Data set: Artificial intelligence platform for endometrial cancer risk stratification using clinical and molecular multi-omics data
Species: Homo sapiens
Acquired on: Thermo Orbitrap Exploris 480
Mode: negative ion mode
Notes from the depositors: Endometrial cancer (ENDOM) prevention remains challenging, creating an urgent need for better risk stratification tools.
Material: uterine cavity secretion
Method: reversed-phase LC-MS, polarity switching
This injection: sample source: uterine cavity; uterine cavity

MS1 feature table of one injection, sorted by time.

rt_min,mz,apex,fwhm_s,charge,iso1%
9.37,737.535,3.9e5,8,-,-
9.37,747.565,3.8e5,5,-,-
9.37,490.361,3.8e5,4,-,-
9.38,164.895,2.6e6,96,-,-
9.38,435.348,2.4e6,5,1,28
9.38,491.374,2.0e6,21,1,38
9.38,868.606,1.3e6,5,1,55
9.38,623.319,1.0e6,5,-,-
9.38,851.539,7.3e5,3,-,-
9.38,874.580,7.0e5,6,1,64
9.38,822.535,6.2e5,3,-,-
9.38,497.167,3.8e5,5,-,-
9.40,160.893,4.1e6,96,-,-
9.40,764.555,2.4e6,10,1,48
9.40,198.942,1.8e6,68,-,-
9.40,238.579,7.4e5,7,-,-
9.40,794.571,7.2e5,6,-,-
9.40,812.545,3.8e5,8,-,-
9.41,156.895,3.2e6,95,-,-
9.41,511.400,2.5e6,4,-,-
9.41,269.248,1.4e6,13,-,-
9.41,877.554,1.2e6,6,-,-
9.41,407.353,1.1e6,3,-,-
9.41,499.379,7.8e5,3,-,-
9.42,283.228,2.4e6,5,-,-
9.42,319.231,1.4e6,8,-,-
9.42,571.436,1.3e6,7,1,21
9.42,724.528,1.2e6,13,-,-
9.42,462.264,8.5e5,3,-,-
9.43,1012.794,3.2e6,3,1,77
9.43,533.455,3.2e6,3,-,-
9.43,493.390,3.1e6,12,1,33
9.43,94.981,2.2e6,92,-,-
9.43,133.924,1.3e6,89,-,-
9.43,337.236,1.3e6,4,-,-
9.43,958.802,1.2e6,2,-,-
9.43,369.301,8.9e5,5,-,-
9.43,548.298,8.7e5,7,-,-
9.43,225.070,6.2e5,15,-,-
9.44,96.960,3.3e6,15,-,-
9.44,357.280,3.1e6,7,-,-
9.44,237.222,2.6e6,3,-,-
9.44,355.158,2.2e6,3,-,-
9.44,409.236,2.1e6,4,-,-
9.44,797.532,1.8e6,11,1,71
9.44,1048.830,1.4e6,5,-,-
9.44,298.156,1.1e6,45,-,-
9.44,313.164,8.7e5,24,-,-
9.45,159.894,4.1e6,96,-,-
9.45,559.470,2.3e6,3,-,-
9.45,114.934,1.8e6,44,-,-
9.45,535.304,1.7e6,5,-,-
9.45,381.246,1.2e6,6,-,-
9.45,118.927,1.0e6,75,-,-
9.45,196.854,9.4e5,5,-,-
9.45,367.231,7.7e5,9,-,-
9.46,117.929,3.1e6,7,-,-
9.46,537.488,3.1e6,3,1,45
9.46,1038.808,2.9e6,7,1,60
9.46,1064.825,1.3e6,6,-,-
9.46,1075.848,1.2e6,5,-,-
9.46,70.312,1.1e6,3,-,-
9.46,162.914,9.0e5,11,-,-
9.46,193.855,8.1e5,3,-,-
9.46,265.155,7.7e5,5,-,-
9.46,267.152,7.2e5,12,-,-
9.46,176.887,7.1e5,7,-,-
9.46,547.436,7.0e5,21,-,-
9.47,102.932,4.3e6,28,-,-
9.47,70.313,4.2e6,3,-,-
9.47,113.926,3.2e6,35,-,-
9.47,161.894,2.6e6,71,-,-
9.47,535.400,2.3e6,5,-,-
9.47,585.303,1.8e6,3,-,-
9.47,563.431,1.7e6,3,-,-
9.47,381.173,1.6e6,3,-,-
9.47,366.226,1.6e6,3,-,-
9.47,411.348,1.4e6,3,-,-
9.47,223.028,8.4e5,13,-,-
9.48,363.251,1.1e6,3,-,-
9.48,1074.843,1.1e6,3,-,-
9.49,384.258,2.1e6,4,-,-
9.49,287.249,1.6e6,3,-,-
9.49,327.254,1.3e6,4,-,-
9.49,807.501,1.2e6,9,-,-
9.49,325.274,5.7e5,3,-,-
9.49,225.059,5.0e5,13,-,-
9.49,737.533,4.2e5,14,-,-
9.51,545.421,3.2e6,5,1,37
9.51,353.215,2.1e6,5,-,-
9.51,267.233,1.9e6,4,-,-
9.51,397.332,1.4e6,2,-,-
9.51,856.589,1.3e6,11,-,-
9.51,769.501,1.1e6,9,-,-
9.51,499.379,9.9e5,5,-,-
9.51,433.332,6.8e5,4,-,-
9.51,228.205,5.1e5,9,-,-
9.52,399.268,4.4e6,3,-,-
9.52,417.241,2.3e6,4,1,17
9.52,365.281,1.2e6,3,-,-
